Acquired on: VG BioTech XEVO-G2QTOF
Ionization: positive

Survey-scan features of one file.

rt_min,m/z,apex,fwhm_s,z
3.08,270.007,4.4e2,1,-
3.08,1061.308,3.4e2,1,-
3.08,913.198,7.5e2,3,-
3.08,135.044,6.8e2,4,-
3.08,764.122,4.3e2,1,-
3.08,737.177,4.2e2,1,-
3.08,731.154,3.4e2,1,-
3.09,561.130,4.4e2,1,-
3.09,763.157,3.9e2,1,-
3.09,558.620,6.4e2,0,-
3.09,707.175,8.8e2,1,-
3.09,1116.224,4.3e2,1,-
3.09,354.105,3.4e2,1,-
3.09,913.739,3.4e2,1,-
3.09,1118.218,5.1e2,3,-
3.10,358.113,4.5e2,1,-
3.10,728.170,7.4e2,3,1
3.10,913.208,6.6e2,2,-
3.10,1115.190,3.3e2,3,-
3.10,141.957,3.3e2,1,-
3.10,737.158,6.9e2,2,-
3.10,551.619,5.4e2,1,-
3.10,543.143,4.9e2,1,-
3.10,731.181,4.2e2,3,-
3.10,747.166,3.0e2,1,-
3.10,601.077,6.2e2,1,-
3.10,728.187,5.0e2,1,-
3.10,377.086,4.6e2,2,-
3.10,270.005,4.4e2,2,-
3.10,914.705,3.1e2,1,-
3.10,914.215,3.8e2,1,-
3.10,288.020,3.2e2,2,-
3.11,558.106,8.5e2,1,2
3.11,728.663,6.2e2,1,-
3.11,163.007,4.1e2,4,-
3.11,709.195,3.5e2,1,-
3.11,728.690,3.1e2,1,-
3.11,913.716,4.7e2,1,-
3.11,1116.247,3.1e2,1,-
3.11,762.119,6.7e2,1,-
3.11,558.601,3.7e2,3,-
3.11,735.153,3.6e2,1,-
3.11,728.161,3.6e2,0,-
3.11,219.152,3.5e2,3,-
3.11,474.263,3.1e2,1,-
3.11,382.062,3.0e2,1,-
3.12,762.110,6.7e2,3,-
3.12,728.672,4.7e2,2,2
3.12,157.049,3.0e2,3,-
3.12,551.128,8.8e2,1,-
3.12,709.217,3.3e2,2,-
3.12,1114.202,3.1e2,2,1
3.12,1118.215,3.2e2,1,-
3.12,395.063,3.1e2,3,-
3.12,219.148,4.9e2,2,1
3.12,163.012,3.1e2,2,-
3.13,601.085,4.9e2,3,-
3.13,551.633,4.0e2,2,-
3.13,288.015,3.5e2,3,-
3.13,558.622,3.4e2,2,-
3.15,217.158,5.0e2,2,-
3.15,757.233,4.2e2,2,-
3.15,551.117,3.7e2,2,1
3.15,709.194,4.8e2,3,-
3.15,365.056,3.7e2,2,-
3.15,179.039,3.3e2,1,-
3.16,365.068,6.0e2,2,-
3.16,497.997,3.6e2,1,-
3.16,757.220,3.5e2,1,1
3.16,454.017,6.2e2,3,1
3.16,217.155,4.8e2,3,-
3.16,181.052,5.0e2,2,-
3.17,186.957,3.2e2,2,-
3.17,472.240,6.8e2,3,-
3.17,365.060,5.5e2,1,-
3.17,559.099,4.0e2,1,-
3.17,472.258,3.3e2,1,-
3.18,127.074,3.9e2,5,-
3.18,182.984,3.2e2,0,-
3.18,472.238,3.6e2,2,-
3.19,219.104,6.4e2,3,-
3.19,365.067,3.1e2,1,-
3.19,454.023,3.3e2,2,1
3.19,559.109,3.1e2,1,2
3.20,165.046,3.7e2,1,-
3.20,472.254,4.5e2,1,-
3.21,127.076,3.8e2,1,-
3.21,559.100,3.4e2,1,-
3.21,356.095,3.5e2,1,-
3.21,177.057,3.3e2,1,-
3.22,353.084,6.1e2,2,-
3.22,182.982,3.3e2,1,-
3.23,472.252,6.6e2,2,-
3.23,472.243,8.3e2,1,-
3.24,169.976,3.1e2,5,-
3.24,354.091,3.3e2,1,-
3.25,356.103,6.3e2,1,-
3.25,441.114,3.1e2,0,-
3.25,111.020,4.0e2,5,-
3.26,171.993,3.6e2,2,-
